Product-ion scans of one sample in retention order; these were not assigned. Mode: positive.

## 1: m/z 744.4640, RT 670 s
strong (>30%): 709.378
medium (5-30%): 158.962 226.951 252.881 284.906 472.905 510.236 693.346 709.457 744.456

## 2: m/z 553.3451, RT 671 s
strong (>30%): 497.400 498.404
medium (5-30%): 216.972 441.325 487.531 499.414 508.659 509.683 550.781 551.765

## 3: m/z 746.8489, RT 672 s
strong (>30%): 709.555
medium (5-30%): 710.558 711.557
weak (<5%): 693.518

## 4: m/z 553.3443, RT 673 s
strong (>30%): 497.519
medium (5-30%): 301.323 441.432 442.434 498.522 499.520 500.531 508.791 515.549 550.899

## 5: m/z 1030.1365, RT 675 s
strong (>30%): 522.724
medium (5-30%): 159.047 227.004 441.396 494.669 523.725 523.792 575.064 892.138 1027.919

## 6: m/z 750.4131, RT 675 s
strong (>30%): 709.380 710.383 711.380
medium (5-30%): 693.351 712.382
weak (<5%): 713.385 750.409

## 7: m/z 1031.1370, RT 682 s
strong (>30%): 522.596 523.602
medium (5-30%): 226.951 362.928 388.852 420.890 430.910 456.827 486.989 524.607

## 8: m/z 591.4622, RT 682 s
strong (>30%): 591.457
medium (5-30%): 226.954 269.293 388.841 494.571 497.284 524.824 589.387 589.427 589.469

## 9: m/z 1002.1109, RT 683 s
strong (>30%): 494.564
medium (5-30%): 226.951 294.944 362.926 495.565 496.577
weak (<5%): 273.177 494.484 517.372 645.401

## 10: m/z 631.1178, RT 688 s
strong (>30%): 158.964 226.951 362.927 498.900 631.114
medium (5-30%): 122.096 430.915 431.921 604.319 629.587

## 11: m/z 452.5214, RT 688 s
strong (>30%): 452.520
medium (5-30%): 188.995 226.952 254.288 372.980 386.179 413.278 450.250
weak (<5%): 270.272 297.149

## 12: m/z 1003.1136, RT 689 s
strong (>30%): 494.563
medium (5-30%): 158.963 226.954 362.925 430.911 495.567 496.572 578.301 702.866 770.872

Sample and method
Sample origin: Cyanobacteria
Acquired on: maXis
Preparation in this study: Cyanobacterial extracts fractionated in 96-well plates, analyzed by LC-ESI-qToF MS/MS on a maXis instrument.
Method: LC-ESI-qToF MS/MS, maXis
Data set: Cyanobacteria
